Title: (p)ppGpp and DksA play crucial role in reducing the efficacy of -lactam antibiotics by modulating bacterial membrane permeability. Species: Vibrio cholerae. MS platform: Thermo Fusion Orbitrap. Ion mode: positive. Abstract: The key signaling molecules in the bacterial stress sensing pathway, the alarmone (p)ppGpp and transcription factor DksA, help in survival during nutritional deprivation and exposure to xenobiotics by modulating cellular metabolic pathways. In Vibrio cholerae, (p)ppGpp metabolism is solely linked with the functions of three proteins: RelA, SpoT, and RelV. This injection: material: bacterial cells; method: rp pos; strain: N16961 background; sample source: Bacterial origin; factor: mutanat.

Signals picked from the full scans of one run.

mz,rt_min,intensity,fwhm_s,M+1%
136.0757,0.13,4.3e3,27,-
235.1541,0.16,5.1e3,23,-
141.0547,0.16,3.5e3,18,-
241.1799,0.19,4.8e3,25,-
257.2112,0.19,3.7e3,25,-
197.1173,0.19,2.8e3,23,-
207.1592,0.22,3.4e3,11,-
163.0390,0.25,3.7e3,18,-
135.9454,0.28,5.1e3,23,-
172.1413,0.28,3.8e3,16,-
104.0788,0.28,3.1e3,16,-
177.1274,0.28,3.1e3,14,-
179.1795,0.31,3.6e3,12,-
172.9924,0.31,3.4e3,12,-
113.0190,0.31,3.4e3,12,-
250.1884,0.31,3.0e3,14,-
120.9809,0.34,2.4e4,16,-
191.1795,0.34,3.9e3,19,-
394.3471,0.37,4.5e3,18,-
278.1833,0.37,4.0e3,11,-
225.1487,0.37,3.3e3,23,-
537.0992,0.37,3.3e3,9,-
90.0632,0.37,3.0e3,16,-
223.1602,0.40,5.5e3,14,-
284.9286,0.40,4.3e3,21,-
97.0077,0.40,4.0e3,19,-
113.0234,0.40,3.4e3,11,-
100.0394,0.40,3.1e3,9,-
139.0390,0.40,3.1e3,18,-
193.1223,0.43,5.3e3,18,-
194.1468,0.43,3.1e3,14,-
430.0889,0.46,4.3e3,19,-
187.0966,0.46,3.6e3,12,-
404.1269,0.46,2.4e3,7,-
179.1067,0.49,5.9e3,7,-
203.1067,0.49,3.7e3,9,-
359.3157,0.49,3.7e3,9,-
143.0342,0.49,3.2e3,18,-
166.9864,0.55,2.7e4,5,-
130.0863,0.57,2.3e4,11,-
185.1148,0.60,2.9e4,7,-
225.1827,0.60,2.3e4,12,-
115.0373,0.60,1.6e4,16,-
237.1832,0.60,1.5e4,14,-
179.1050,0.60,1.1e4,12,-
90.0551,0.69,2.7e4,5,-
253.0084,0.69,2.1e4,5,-
277.2486,0.72,1.5e4,5,-
589.0442,0.75,9.5e3,16,-
405.0096,0.78,2.8e4,16,-
207.0975,0.78,2.4e4,7,-
404.0256,0.78,2.0e4,9,-
376.2596,0.78,6.5e3,18,-
146.0812,0.78,5.3e3,21,-
70.0653,0.81,2.7e4,9,-
345.0646,0.81,2.5e4,7,-
204.0867,0.81,2.5e4,11,-
127.0391,0.81,2.0e4,9,-
341.0034,0.81,2.0e4,64,-
145.0496,0.81,1.6e4,9,-
276.1191,0.81,1.6e4,7,-
97.0285,0.81,1.4e4,9,-
222.0973,0.81,1.1e4,9,-
642.0820,0.81,1.0e4,7,-
85.0286,0.81,9.6e3,12,-
206.1023,0.81,7.2e3,37,-
129.0544,0.81,6.4e3,69,-
187.0002,0.81,6.3e3,19,-
158.0812,0.81,4.9e3,21,-
117.0547,0.81,4.8e3,9,-
119.0704,0.81,4.5e3,18,-
159.0643,0.81,4.2e3,14,-
336.1402,0.84,2.7e4,7,-
346.0412,0.84,1.9e4,9,-
684.2558,0.84,1.8e4,7,-
245.1132,0.84,1.6e4,5,-
851.2641,0.84,1.5e4,7,-
119.0164,0.84,1.5e4,9,-
203.0855,0.84,1.4e4,9,-
72.0809,0.84,1.3e4,7,-
173.0922,0.84,7.1e3,9,-
191.1026,0.84,7.0e3,7,-
163.0604,0.84,6.8e3,37,-
208.1777,0.84,4.9e3,18,-
103.0391,0.84,4.3e3,11,-
194.1176,0.87,1.9e4,122,-
237.0793,0.87,1.0e4,34,-
130.9652,0.87,9.7e3,11,-
652.0532,0.87,9.0e3,12,-
171.1016,0.87,7.0e3,67,-
128.1152,0.87,4.3e3,12,-
125.0389,0.90,2.0e4,28,-
604.0429,0.90,1.2e4,12,-
299.0852,0.90,7.6e3,21,-
313.2738,0.90,6.2e3,161,-
255.1721,0.90,5.8e3,34,-
405.1246,0.90,5.3e3,34,-
450.0188,0.93,1.3e4,18,-
477.1463,0.93,6.9e3,14,-
594.1586,0.93,3.3e3,14,-
